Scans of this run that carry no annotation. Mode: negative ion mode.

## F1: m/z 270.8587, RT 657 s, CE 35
S, above 25% of base peak at m/z 59.0135, 61.8251, 69.3299, 80.7649, 122.5928, 132.9459, 245.1072.

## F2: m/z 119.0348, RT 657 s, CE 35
S, above 25% of base peak at m/z 59.0135.

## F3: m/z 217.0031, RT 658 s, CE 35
S, above 25% of base peak at m/z 59.0135.
M, 5-25% at m/z 56.3540, 59.1322, 63.8356, 71.4000, 73.3773, 91.3290, 102.4725, 111.3191, 115.5410, 143.7031, 174.9923.

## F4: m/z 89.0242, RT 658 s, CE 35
S, above 25% of base peak at m/z 54.8886, 58.8471, 62.1539, 71.4531, 76.2121, 83.2410, 89.0239.

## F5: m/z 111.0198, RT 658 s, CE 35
S, above 25% of base peak at m/z 57.9356, 75.9349, 100.9209, 111.0195.

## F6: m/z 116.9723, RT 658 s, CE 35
S, above 25% of base peak at m/z 59.0133, 75.0080, 87.0008, 99.9252, 100.9714.

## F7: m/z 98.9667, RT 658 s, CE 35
S, above 25% of base peak at m/z 52.7908, 59.0134, 60.9926, 64.7439, 69.2736.
M, 5-25% at m/z 71.3935, 90.5643, 93.2954.

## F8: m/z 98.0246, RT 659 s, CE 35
S, above 25% of base peak at m/z 50.5064, 53.3691, 54.3660, 60.5297, 68.0138, 76.3723, 78.9585, 81.7346.

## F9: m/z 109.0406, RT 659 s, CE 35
S, above 25% of base peak at m/z 65.0775, 67.0296, 82.1976, 104.2260.

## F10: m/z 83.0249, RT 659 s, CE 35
S, above 25% of base peak at m/z 76.5545, 83.0246.

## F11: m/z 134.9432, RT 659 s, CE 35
S, above 25% of base peak at m/z 59.0133, 75.9894, 99.9252.

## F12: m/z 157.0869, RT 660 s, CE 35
S, above 25% of base peak at m/z 59.0135.

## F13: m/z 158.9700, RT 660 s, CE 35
S, above 25% of base peak at m/z 59.0135.
W, below 5% at m/z 60.0167, 61.0177.

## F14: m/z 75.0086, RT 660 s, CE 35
S, above 25% of base peak at m/z 65.4856, 75.0082.

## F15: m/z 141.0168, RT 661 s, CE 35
S, above 25% of base peak at m/z 59.0135.

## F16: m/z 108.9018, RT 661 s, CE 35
S, above 25% of base peak at m/z 51.9515, 67.0297, 68.3227, 75.4323, 81.5161, 84.3792, 89.1363, 97.3139.

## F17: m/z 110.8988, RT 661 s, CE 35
S, above 25% of base peak at m/z 53.3212, 66.0346, 82.7240, 84.4615, 87.2524, 106.0057.

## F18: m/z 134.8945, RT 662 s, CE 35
S, above 25% of base peak at m/z 56.9140, 59.0134, 59.0583, 78.0678, 99.9253, 107.0357, 134.8941.

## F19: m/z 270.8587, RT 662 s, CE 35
S, above 25% of base peak at m/z 59.0133, 105.1325, 266.1360, 268.1366.

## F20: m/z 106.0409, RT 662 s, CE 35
S, above 25% of base peak at m/z 59.0135.
M, 5-25% at m/z 60.0168, 65.0140, 106.0406.

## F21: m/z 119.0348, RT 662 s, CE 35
S, above 25% of base peak at m/z 59.0135.

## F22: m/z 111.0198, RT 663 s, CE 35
S, above 25% of base peak at m/z 55.2192, 55.6194, 60.6166, 84.1516, 86.9860, 97.9836, 99.2682, 111.0196.

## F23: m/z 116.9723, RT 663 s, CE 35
S, above 25% of base peak at m/z 55.2815, 59.0135, 104.5206.
M, 5-25% at m/z 58.6672, 62.2623, 69.2685, 73.0290, 76.1899, 84.2064, 103.6657, 105.5533, 114.3114.

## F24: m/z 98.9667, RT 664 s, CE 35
S, above 25% of base peak at m/z 59.0134, 60.9927.
M, 5-25% at m/z 73.0644, 73.0744, 80.0662.

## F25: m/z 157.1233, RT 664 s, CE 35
S, above 25% of base peak at m/z 59.0135.

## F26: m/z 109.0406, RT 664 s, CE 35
S, above 25% of base peak at m/z 50.5462, 63.0207, 66.9344, 67.0297, 77.6580, 81.3673, 81.7392, 82.3928, 95.1518, 99.7804.

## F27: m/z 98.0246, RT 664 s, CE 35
S, above 25% of base peak at m/z 50.7242, 67.2843, 67.3613, 68.1008, 79.9607, 83.5956, 95.1372, 95.9034.

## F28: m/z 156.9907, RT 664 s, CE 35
S, above 25% of base peak at m/z 59.0135.

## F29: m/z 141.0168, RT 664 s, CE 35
S, above 25% of base peak at m/z 59.0135.

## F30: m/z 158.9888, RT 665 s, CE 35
S, above 25% of base peak at m/z 59.0135.
W, below 5% at m/z 60.0166, 60.9927, 61.0176.

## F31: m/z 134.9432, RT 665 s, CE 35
S, above 25% of base peak at m/z 56.9701, 59.0134, 60.0181, 81.0821, 99.9255, 132.9607.

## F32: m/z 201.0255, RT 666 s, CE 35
S, above 25% of base peak at m/z 59.0134.
M, 5-25% at m/z 52.9800, 69.9714, 70.0277, 70.0950, 113.9737, 149.9834, 149.9896, 150.0082, 196.2243.

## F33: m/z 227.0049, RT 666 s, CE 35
S, above 25% of base peak at m/z 59.0135, 166.9836.
M, 5-25% at m/z 148.9727, 204.8030.

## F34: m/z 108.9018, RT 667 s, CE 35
S, above 25% of base peak at m/z 51.8981, 62.9669, 67.0296.

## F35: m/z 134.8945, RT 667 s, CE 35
S, above 25% of base peak at m/z 59.0134, 99.9256, 107.0360, 134.8945.
M, 5-25% at m/z 59.0059, 92.0248.

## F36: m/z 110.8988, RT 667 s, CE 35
S, above 25% of base peak at m/z 50.5003, 54.3599, 64.6211, 66.6283, 76.5207, 108.8592.

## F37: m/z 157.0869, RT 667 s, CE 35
S, above 25% of base peak at m/z 59.0135.

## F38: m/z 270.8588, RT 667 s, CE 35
S, above 25% of base peak at m/z 59.0134, 88.0397, 151.0551, 174.8398.

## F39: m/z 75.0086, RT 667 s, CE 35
S, above 25% of base peak at m/z 51.1420, 51.3100, 56.3790, 59.6161, 75.0083.

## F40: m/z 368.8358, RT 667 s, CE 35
S, above 25% of base peak at m/z 59.0133, 91.9474, 132.9461, 242.2372, 256.0627.

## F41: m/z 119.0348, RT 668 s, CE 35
S, above 25% of base peak at m/z 59.0135.

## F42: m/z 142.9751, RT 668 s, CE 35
S, above 25% of base peak at m/z 59.0135.
W, below 5% at m/z 80.9163, 89.0159, 107.8500.

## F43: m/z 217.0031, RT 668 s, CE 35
S, above 25% of base peak at m/z 59.0135, 174.9919.
M, 5-25% at m/z 56.6478, 61.9736, 72.7964, 78.3287, 93.3790, 98.6896, 100.3314, 172.4718, 207.3464, 207.4688.

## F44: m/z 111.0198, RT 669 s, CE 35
S, above 25% of base peak at m/z 55.5435, 56.4043, 58.1144, 61.8035, 65.1663, 73.4828.

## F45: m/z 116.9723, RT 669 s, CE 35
S, above 25% of base peak at m/z 59.0134, 73.0289, 93.8784, 99.9252.

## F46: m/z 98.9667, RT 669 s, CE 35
S, above 25% of base peak at m/z 60.9926, 68.1195, 72.6863, 78.8862, 82.6321.
M, 5-25% at m/z 56.1286, 73.8677.

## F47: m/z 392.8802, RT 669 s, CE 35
S, above 25% of base peak at m/z 59.0135, 156.9905.
M, 5-25% at m/z 56.8930, 59.0148, 81.9177, 116.1536, 149.9824, 317.3934, 346.1281.

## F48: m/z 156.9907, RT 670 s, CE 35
S, above 25% of base peak at m/z 59.0135.

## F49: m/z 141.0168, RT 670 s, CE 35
S, above 25% of base peak at m/z 59.0135.

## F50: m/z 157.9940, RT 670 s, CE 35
S, above 25% of base peak at m/z 59.0135, 60.0169.

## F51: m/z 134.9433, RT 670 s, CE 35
S, above 25% of base peak at m/z 59.0068, 59.0134, 90.9016, 99.9255.

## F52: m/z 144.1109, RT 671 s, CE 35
S, above 25% of base peak at m/z 60.0168, 61.9879, 80.9919, 99.9253, 125.1577.

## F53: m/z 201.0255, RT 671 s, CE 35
S, above 25% of base peak at m/z 59.0135.
M, 5-25% at m/z 53.9051, 57.9710, 77.9617, 89.9072, 128.0255.

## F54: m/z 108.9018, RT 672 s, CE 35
S, above 25% of base peak at m/z 54.3626, 63.9036, 67.0296, 80.4185, 82.9711, 97.3928.

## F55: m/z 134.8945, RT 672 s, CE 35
S, above 25% of base peak at m/z 59.0134, 134.8941.
M, 5-25% at m/z 107.0359.

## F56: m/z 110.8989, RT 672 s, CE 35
S, above 25% of base peak at m/z 52.0480, 71.5173, 76.9073, 78.2491, 81.8013, 94.4789.

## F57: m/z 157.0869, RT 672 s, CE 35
S, above 25% of base peak at m/z 59.0135.

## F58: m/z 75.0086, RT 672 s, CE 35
S, above 25% of base peak at m/z 53.1518, 53.3019, 55.4439, 56.2261, 60.5365, 68.3034, 70.8271, 75.0083.

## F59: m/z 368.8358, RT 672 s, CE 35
S, above 25% of base peak at m/z 56.0460, 58.0070, 59.0134, 116.9720, 132.9459, 207.0753, 240.8964, 244.0830, 299.6770, 354.3355.

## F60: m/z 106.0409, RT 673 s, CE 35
S, above 25% of base peak at m/z 59.0135.
M, 5-25% at m/z 51.0004, 60.0168, 65.0140.

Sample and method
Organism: Vibrio cholerae
Acquired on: Thermo Fusion Orbitrap
Method: hilic neg
Genotype: wild type
Material: bacterial cells
Strain: N16961 background
This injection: sample source: Bacterial origin
Study: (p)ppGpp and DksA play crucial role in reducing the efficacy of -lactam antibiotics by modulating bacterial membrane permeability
